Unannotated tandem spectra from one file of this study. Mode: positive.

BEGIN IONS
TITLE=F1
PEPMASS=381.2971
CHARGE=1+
57.069 238
90.978 43
101.060 70
111.040 271
135.001 220
158.960 59
205.036 51
244.904 75
307.996 175
310.777 204
335.216 105
337.167 22
381.294 999
END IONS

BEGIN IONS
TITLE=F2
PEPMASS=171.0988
52.947 518
53.948 456
93.973 393
96.938 112
109.963 280
137.962 287
139.071 999
END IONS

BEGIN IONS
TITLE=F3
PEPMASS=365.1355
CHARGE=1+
46.067 204
64.976 12
96.961 54
185.039 168
185.094 9
243.094 87
262.206 10
274.792 64
276.054 30
296.919 39
297.891 14
311.194 48
318.785 64
318.810 37
319.791 31
333.200 84
333.234 129
345.002 56
365.134 999
END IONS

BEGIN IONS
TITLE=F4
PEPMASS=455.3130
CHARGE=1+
59.061 158
85.101 61
90.976 205
100.110 30
183.000 21
209.075 42
224.868 81
274.796 66
318.783 43
319.787 108
320.793 28
349.810 17
364.785 41
365.782 32
381.817 108
381.876 6
382.677 55
409.785 99
410.792 7
437.300 69
455.312 999
END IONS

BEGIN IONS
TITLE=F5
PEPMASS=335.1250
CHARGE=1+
90.976 96
99.045 54
101.021 70
144.984 10
165.048 124
201.097 28
211.059 54
258.990 103
267.094 65
292.141 38
303.221 19
333.151 116
335.122 999
END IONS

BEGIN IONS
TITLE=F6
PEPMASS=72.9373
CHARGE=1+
41.039 230
43.018 200
43.045 6
45.034 576
45.052 73
55.053 47
55.935 289
55.958 8
56.050 129
56.080 7
57.372 19
72.937 999
END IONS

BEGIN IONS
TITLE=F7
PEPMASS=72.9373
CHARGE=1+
41.038 59
42.319 19
42.999 44
43.017 144
44.013 109
44.050 230
45.033 989
45.054 200
45.078 14
45.260 24
55.934 999
72.937 990
END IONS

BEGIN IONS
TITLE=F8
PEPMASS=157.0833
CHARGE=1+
41.038 133
42.043 222
42.065 15
51.940 31
52.948 999
52.980 13
55.053 178
83.929 231
84.944 96
87.057 128
96.935 298
END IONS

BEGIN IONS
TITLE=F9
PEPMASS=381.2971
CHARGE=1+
57.070 335
87.042 207
88.974 108
90.976 61
100.111 126
147.079 135
174.949 146
187.112 141
235.906 65
277.082 104
307.150 130
321.127 73
369.342 23
381.295 999
END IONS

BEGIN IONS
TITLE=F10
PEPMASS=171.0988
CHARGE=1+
52.948 999
52.970 22
53.949 342
68.942 956
93.068 479
93.972 145
96.934 297
97.939 239
98.960 404
END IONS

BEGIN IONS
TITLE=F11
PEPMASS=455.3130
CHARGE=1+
90.977 46
131.083 16
219.032 14
272.050 20
315.151 49
317.874 25
318.782 37
319.047 98
319.793 130
320.320 22
365.782 26
380.926 17
393.070 26
395.827 63
409.776 19
455.312 999
END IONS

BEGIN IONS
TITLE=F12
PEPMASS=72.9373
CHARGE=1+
41.039 437
42.937 21
43.018 181
43.054 131
44.012 48
44.036 59
44.050 246
44.116 14
45.034 829
45.064 22
45.661 44
55.935 959
55.962 20
56.048 69
57.055 49
58.042 24
72.937 999
END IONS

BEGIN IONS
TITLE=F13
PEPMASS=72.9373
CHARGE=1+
41.038 111
44.014 170
44.050 35
45.034 418
46.066 144
55.054 47
55.934 345
56.050 58
72.936 999
END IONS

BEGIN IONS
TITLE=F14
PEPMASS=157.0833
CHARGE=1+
51.941 142
52.948 999
83.085 214
94.943 165
97.110 11
98.068 64
124.954 137
128.063 97
131.033 328
END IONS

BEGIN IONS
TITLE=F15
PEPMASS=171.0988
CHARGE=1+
53.947 234
69.043 409
69.071 18
93.966 999
96.936 377
97.938 263
98.935 66
END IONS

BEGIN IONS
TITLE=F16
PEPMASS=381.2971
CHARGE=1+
90.976 999
91.009 44
222.974 548
322.752 120
331.077 148
331.925 68
349.203 274
367.091 548
381.297 533
END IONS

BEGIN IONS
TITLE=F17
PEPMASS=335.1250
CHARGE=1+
90.977 144
155.976 86
175.150 115
189.015 240
198.926 185
198.966 12
201.100 220
227.904 183
228.910 253
231.174 23
276.172 206
303.100 49
303.184 32
303.226 242
315.154 73
329.106 41
335.127 999
END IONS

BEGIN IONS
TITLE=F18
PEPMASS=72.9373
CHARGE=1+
41.038 203
43.052 53
43.072 40
45.034 708
45.065 11
46.064 108
55.934 999
56.238 36
56.966 78
58.023 15
72.937 976
END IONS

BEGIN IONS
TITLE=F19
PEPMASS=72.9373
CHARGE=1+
41.040 54
43.019 382
43.624 66
44.012 104
45.034 837
45.052 162
45.223 22
55.055 159
55.935 931
55.963 11
72.938 999
END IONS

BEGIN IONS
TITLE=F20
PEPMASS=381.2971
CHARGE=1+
58.073 564
61.039 34
74.095 69
137.994 64
176.917 285
178.166 368
237.071 59
245.111 106
293.139 428
293.174 75
293.205 13
307.144 188
309.288 102
327.147 250
349.148 79
349.189 155
349.233 54
381.297 999
END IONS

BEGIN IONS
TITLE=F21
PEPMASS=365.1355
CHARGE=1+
46.066 139
74.096 195
90.973 12
92.981 126
105.031 43
126.052 44
183.043 103
203.049 140
207.040 156
243.098 151
262.213 152
271.878 39
275.151 16
319.785 18
365.134 999
END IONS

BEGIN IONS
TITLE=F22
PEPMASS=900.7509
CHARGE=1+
215.042 64
226.913 12
227.948 10
261.194 31
376.878 15
424.886 30
439.920 16
455.327 17
560.878 22
576.921 7
628.799 7
697.799 12
748.643 8
765.742 6
773.512 24
778.646 10
786.768 7
832.479 12
832.572 45
833.579 16
854.998 14
864.784 14
867.701 6
884.839 23
894.685 10
897.466 6
898.507 15
900.747 999
END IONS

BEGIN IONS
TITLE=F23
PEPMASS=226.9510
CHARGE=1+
90.977 999
96.935 19
100.110 103
167.020 125
197.024 11
END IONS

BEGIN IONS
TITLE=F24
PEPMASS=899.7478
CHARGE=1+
90.975 38
159.140 7
254.943 10
340.997 7
627.911 15
637.868 18
748.647 27
831.566 12
832.582 7
853.119 14
891.473 5
899.747 999
END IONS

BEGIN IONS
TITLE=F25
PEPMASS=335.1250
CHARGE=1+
67.054 207
90.974 147
91.051 240
100.109 108
127.113 199
226.887 117
256.867 181
270.886 246
289.045 40
303.876 21
303.950 38
335.128 999
END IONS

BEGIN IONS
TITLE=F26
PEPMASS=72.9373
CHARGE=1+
44.049 339
44.100 16
45.033 721
45.071 12
45.291 11
46.065 58
55.053 20
55.934 342
56.317 19
72.937 999
END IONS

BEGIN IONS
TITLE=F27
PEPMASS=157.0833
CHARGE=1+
50.952 23
52.948 591
67.949 165
69.068 112
85.084 74
87.008 282
96.937 999
96.977 12
END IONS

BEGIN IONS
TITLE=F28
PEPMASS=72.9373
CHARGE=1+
41.039 186
42.032 62
43.018 149
43.037 56
43.055 62
44.014 98
44.049 68
45.034 464
45.059 12
45.102 14
55.934 822
58.471 11
72.937 999
END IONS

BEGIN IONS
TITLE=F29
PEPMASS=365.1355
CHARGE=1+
90.976 72
121.092 82
193.159 15
227.871 103
227.899 11
243.098 57
252.117 30
261.948 65
275.805 12
277.807 33
333.258 27
334.113 52
365.133 999
END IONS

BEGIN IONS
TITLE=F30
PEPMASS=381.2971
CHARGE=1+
65.020 249
74.096 91
81.067 294
96.090 526
96.128 18
109.103 83
168.059 53
188.989 120
191.143 335
211.088 211
230.028 251
230.088 16
254.831 62
265.267 268
274.820 719
294.128 68
333.048 340
333.079 80
381.296 999
END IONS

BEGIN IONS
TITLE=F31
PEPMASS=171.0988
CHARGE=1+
78.950 294
89.074 797
92.967 769
93.011 29
93.970 999
95.086 636
96.939 527
97.931 346
END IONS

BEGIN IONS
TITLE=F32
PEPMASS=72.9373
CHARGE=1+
41.040 109
42.037 56
43.018 257
43.213 15
44.998 89
45.034 673
46.064 66
55.934 711
57.057 150
57.467 39
58.040 94
70.064 209
72.937 999
END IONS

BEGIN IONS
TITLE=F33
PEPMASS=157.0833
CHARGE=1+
52.948 999
53.939 191
70.072 165
96.936 534
97.938 205
111.859 17
111.949 144
142.074 166
END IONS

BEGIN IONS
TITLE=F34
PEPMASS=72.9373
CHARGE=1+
41.039 799
41.067 11
42.035 121
43.017 129
44.050 999
45.033 922
45.052 116
45.092 30
55.934 471
56.047 27
57.032 93
58.040 164
72.936 787
END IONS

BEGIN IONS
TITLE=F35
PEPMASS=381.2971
57.069 73
64.977 75
85.100 206
90.973 112
130.161 371
149.091 46
178.051 341
178.077 55
201.861 72
235.204 84
244.986 106
251.085 26
259.083 160
259.146 18
263.193 42
321.812 122
381.295 999
END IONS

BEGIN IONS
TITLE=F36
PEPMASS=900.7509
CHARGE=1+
40.962 39
90.975 44
146.975 14
158.962 70
226.948 15
424.892 50
472.901 13
560.800 7
575.506 21
601.513 25
603.458 14
653.784 8
677.804 5
695.803 9
698.245 12
725.811 8
764.839 7
792.387 9
832.581 54
833.572 16
841.615 39
856.378 5
870.872 23
873.186 20
900.748 999
END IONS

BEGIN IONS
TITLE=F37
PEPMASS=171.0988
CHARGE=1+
53.949 192
71.082 165
94.974 570
95.990 499
96.936 461
97.936 999
END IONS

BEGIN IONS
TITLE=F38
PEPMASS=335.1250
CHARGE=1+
73.025 84
89.060 233
90.973 101
121.102 62
151.072 68
203.019 32
228.982 105
256.865 140
259.992 34
289.188 141
303.256 142
317.228 45
335.124 999
END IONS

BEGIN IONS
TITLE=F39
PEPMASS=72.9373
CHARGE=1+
41.039 85
43.017 13
44.050 81
45.034 710
45.053 208
55.935 999
56.050 108
57.044 96
72.937 684
END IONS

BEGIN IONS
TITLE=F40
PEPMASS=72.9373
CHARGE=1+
41.039 430
41.498 37
42.034 162
44.051 185
45.034 999
55.051 38
55.934 793
72.937 412
END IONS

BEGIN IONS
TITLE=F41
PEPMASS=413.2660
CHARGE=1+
64.979 110
100.111 154
160.076 17
184.071 198
189.014 238
195.891 168
216.004 39
271.902 62
275.122 189
275.170 14
277.810 33
279.819 127
291.822 82
298.765 75
301.139 457
302.313 30
332.086 39
337.240 113
338.841 13
339.790 69
339.843 72
351.806 58
353.818 251
354.790 58
367.793 28
369.844 17
382.243 31
413.264 999
END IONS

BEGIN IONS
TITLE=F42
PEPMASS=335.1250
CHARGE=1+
88.977 141
133.086 120
198.924 334
219.173 226
265.329 433
303.227 86
335.125 999
END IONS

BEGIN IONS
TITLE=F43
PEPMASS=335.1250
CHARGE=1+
64.978 456
65.018 13
108.978 269
184.919 15
201.828 184
228.879 46
261.188 29
266.932 82
293.191 141
303.120 278
303.227 163
305.038 175
335.125 999
END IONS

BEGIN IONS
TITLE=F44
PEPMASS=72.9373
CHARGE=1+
41.038 105
42.033 38
44.049 210
45.034 999
55.935 814
55.975 14
72.937 490
END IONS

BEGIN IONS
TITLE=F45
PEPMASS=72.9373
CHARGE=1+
41.038 148
42.035 271
43.018 403
44.050 201
45.034 999
45.053 227
45.122 17
45.192 51
46.066 80
55.935 754
56.051 23
56.380 24
72.937 512
END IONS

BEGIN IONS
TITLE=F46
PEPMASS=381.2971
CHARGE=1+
59.048 33
90.979 237
157.081 49
161.130 68
206.975 63
246.107 194
259.819 100
270.054 88
291.874 158
293.163 182
299.051 9
349.230 44
349.262 75
349.909 24
381.297 999
END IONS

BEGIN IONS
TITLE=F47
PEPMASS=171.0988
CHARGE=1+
53.947 968
92.048 744
92.078 26
93.973 329
94.976 211
96.908 267
96.936 790
97.937 999
97.958 122
98.946 376
156.068 278
156.090 497
END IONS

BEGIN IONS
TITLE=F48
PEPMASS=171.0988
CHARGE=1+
53.939 378
70.073 243
93.068 279
96.926 999
96.973 53
115.053 325
121.113 56
126.977 144
END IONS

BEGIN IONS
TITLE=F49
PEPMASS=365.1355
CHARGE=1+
72.079 85
90.974 105
184.887 21
202.871 57
203.046 107
207.904 13
233.110 26
234.971 14
243.095 50
307.268 99
319.238 38
333.239 60
333.285 12
347.221 12
365.135 999
END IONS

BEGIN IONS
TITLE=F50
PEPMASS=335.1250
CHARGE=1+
57.071 356
91.055 31
108.042 205
117.958 130
195.130 72
200.799 74
231.102 91
289.128 165
303.226 60
317.175 41
335.122 999
END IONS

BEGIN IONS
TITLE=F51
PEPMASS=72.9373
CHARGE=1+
41.039 410
41.065 13
42.035 57
43.018 317
43.027 189
44.013 60
44.050 363
45.034 463
45.055 14
45.064 44
55.934 577
56.049 18
58.042 97
70.067 54
72.937 999
END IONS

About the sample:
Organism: Homo sapiens
MS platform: 6545 Q-TOF LC/MS
Title: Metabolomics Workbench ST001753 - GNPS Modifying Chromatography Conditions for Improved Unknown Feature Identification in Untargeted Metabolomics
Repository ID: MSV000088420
